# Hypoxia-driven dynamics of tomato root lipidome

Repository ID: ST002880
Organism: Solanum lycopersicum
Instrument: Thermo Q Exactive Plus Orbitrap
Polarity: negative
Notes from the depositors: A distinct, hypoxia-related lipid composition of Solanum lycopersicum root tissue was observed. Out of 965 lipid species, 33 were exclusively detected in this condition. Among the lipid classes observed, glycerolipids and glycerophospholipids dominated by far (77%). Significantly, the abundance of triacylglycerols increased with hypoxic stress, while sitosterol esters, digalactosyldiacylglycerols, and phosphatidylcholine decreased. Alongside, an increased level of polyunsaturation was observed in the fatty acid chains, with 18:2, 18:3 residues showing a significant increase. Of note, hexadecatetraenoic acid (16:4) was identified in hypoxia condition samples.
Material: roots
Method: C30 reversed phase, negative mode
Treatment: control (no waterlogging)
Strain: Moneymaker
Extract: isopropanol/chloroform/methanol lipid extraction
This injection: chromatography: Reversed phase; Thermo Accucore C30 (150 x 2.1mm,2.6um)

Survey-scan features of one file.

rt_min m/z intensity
22.83 131.914 2.3e5
22.83 210.916 1.0e5
22.84 130.928 1.7e5
22.84 190.888 9.9e4
22.85 112.946 1.5e5
22.85 136.890 1.1e5
22.85 160.978 9.2e4
22.85 190.920 8.9e4
22.85 144.928 5.8e4
22.86 258.901 4.0e5
22.86 222.878 3.3e5
22.86 216.879 1.9e5
22.86 101.923 8.2e4
22.86 115.924 7.0e4
22.86 334.855 7.0e4
22.86 160.934 6.9e4
22.86 119.923 6.4e4
22.87 303.898 1.2e5
22.87 160.892 7.6e4
22.88 145.049 1.7e5
22.88 221.878 1.3e5
22.88 180.972 7.3e4
22.88 115.915 6.2e4
22.89 257.909 1.5e5
22.89 113.022 1.3e5
22.90 160.917 2.2e5
22.91 134.893 3.8e5
22.91 112.980 1.7e5
22.91 199.850 9.3e4
22.91 259.901 9.2e4
22.91 290.866 5.8e4
22.92 188.887 8.6e4
22.93 814.634 8.0e4
22.94 117.918 2.6e5
22.94 113.023 1.9e5
22.94 213.910 1.8e5
22.94 115.960 6.3e4
22.95 822.644 7.5e4
22.97 754.657 1.1e5
22.98 248.960 2.3e5
22.98 271.016 1.5e5
22.98 928.702 1.2e5
22.98 197.962 1.2e5
22.98 763.604 5.7e4
22.99 121.028 1.4e5
23.01 112.980 1.5e5
23.02 190.928 7.0e4
23.05 113.023 1.5e5
23.13 846.655 2.1e5
23.15 145.049 1.6e5
23.17 845.651 3.6e5
23.17 847.658 7.0e4
23.22 112.980 1.1e5
23.22 116.919 3.0e5
23.23 112.945 1.3e5
23.26 840.647 6.3e4
23.27 112.946 1.5e5
23.28 134.893 2.2e5
23.28 113.023 2.2e5
23.28 726.662 8.9e4
23.30 145.049 1.8e5
23.33 145.930 2.5e5
23.33 112.945 1.9e5
23.33 190.920 9.3e4
23.34 100.924 2.5e5
23.34 114.933 2.3e5
23.34 160.973 2.2e5
23.34 213.910 1.6e5
23.34 852.648 1.0e5
23.34 156.894 6.1e4
23.35 156.980 3.9e5
23.35 118.935 8.1e4
23.36 134.893 3.1e5
23.36 113.023 2.1e5
23.36 216.879 1.9e5
23.36 190.888 1.0e5
23.36 199.850 7.9e4
23.36 118.931 5.9e4
23.36 334.855 5.7e4
23.37 133.922 3.2e5
23.37 131.914 2.0e5
23.37 221.878 1.3e5
23.38 118.923 4.4e5
23.38 222.878 3.0e5
23.38 101.932 2.5e5
23.38 219.878 2.3e5
23.38 218.877 1.3e5
23.38 136.890 1.0e5
23.38 101.940 9.8e4
23.38 101.923 8.2e4
23.38 259.901 7.3e4
23.38 119.106 5.7e4
23.38 113.925 3.8e5
23.38 142.928 3.6e5
23.38 258.901 3.3e5
23.38 117.918 2.4e5
23.38 220.877 2.3e5
23.38 112.946 2.0e5
23.38 248.960 1.9e5
23.38 160.917 1.8e5
23.38 130.928 1.4e5
23.38 224.880 1.3e5
23.38 257.908 1.3e5
23.38 303.898 1.0e5
23.38 162.892 9.9e4
23.38 197.962 9.5e4
23.38 738.662 7.9e4
23.38 160.892 7.3e4
23.38 187.888 6.5e4
23.38 184.889 6.1e4
23.40 200.858 1.3e5
23.40 180.972 8.6e4
23.40 159.893 6.9e4
23.40 294.950 6.7e4
23.40 160.934 6.4e4
23.41 173.925 1.0e5
23.41 210.916 9.1e4
23.41 916.701 9.1e4
23.41 115.924 5.9e4
23.42 336.856 7.6e4
23.42 188.887 6.9e4
23.44 112.980 2.0e5
23.46 112.980 1.8e5
23.46 112.944 1.7e5
23.47 113.023 2.3e5
23.47 212.849 6.3e4
23.48 231.931 2.6e5
23.50 113.022 6.1e4
23.51 112.981 1.6e5
23.55 113.023 1.9e5
23.60 113.022 1.6e5
23.60 112.981 1.3e5
23.61 112.945 1.4e5
23.63 871.667 3.2e5
23.65 118.925 2.8e5
23.65 294.950 7.0e4
23.66 138.018 1.5e5
23.67 142.928 3.5e5
23.67 271.016 1.3e5
23.68 100.925 2.1e5
23.68 197.962 1.0e5
23.69 248.960 1.9e5
23.71 113.023 1.6e5
23.75 146.922 1.6e5
23.75 112.980 1.3e5
23.77 738.662 1.1e5
23.78 872.670 1.9e5
23.81 861.674 2.4e5
23.81 112.980 9.1e4
23.81 132.922 3.8e5
23.83 862.676 5.8e4
23.84 116.919 1.6e5
23.87 112.980 1.1e5
23.93 828.649 2.5e5
23.93 138.018 1.6e5
23.95 112.980 1.7e5
23.95 613.557 9.1e4
23.97 248.960 3.5e5
23.97 100.924 1.9e5
23.97 271.016 1.8e5
23.97 112.945 1.7e5
23.98 131.914 1.7e5
23.98 101.923 7.9e4
23.98 173.925 7.8e4
23.99 942.717 9.8e4
24.00 101.940 6.8e4
24.01 142.928 2.8e5
24.01 216.879 1.6e5
24.02 145.930 2.2e5
24.02 213.910 2.1e5
24.02 257.908 1.8e5
24.02 294.950 9.9e4
24.02 290.866 7.0e4
24.02 134.921 7.0e4
24.02 227.981 6.5e4
24.02 101.932 1.8e5
24.02 199.850 9.4e4
24.02 280.898 8.8e4
24.02 214.909 6.0e4
24.03 221.878 1.2e5
24.03 303.898 1.1e5
24.03 118.935 6.6e4
24.03 156.894 5.8e4
24.04 222.878 2.8e5
24.04 228.905 1.4e5
24.05 142.928 2.9e5
24.05 100.924 2.0e5
24.05 219.878 1.8e5
24.05 130.928 1.3e5
24.05 336.856 9.2e4
24.05 180.972 8.6e4
24.05 190.888 8.1e4
24.05 334.855 6.6e4
24.06 118.923 4.4e5
24.06 113.925 3.4e5
24.06 114.933 2.0e5
24.06 197.962 1.3e5
24.06 190.920 7.6e4
24.12 162.892 8.2e4
24.13 136.890 1.1e5
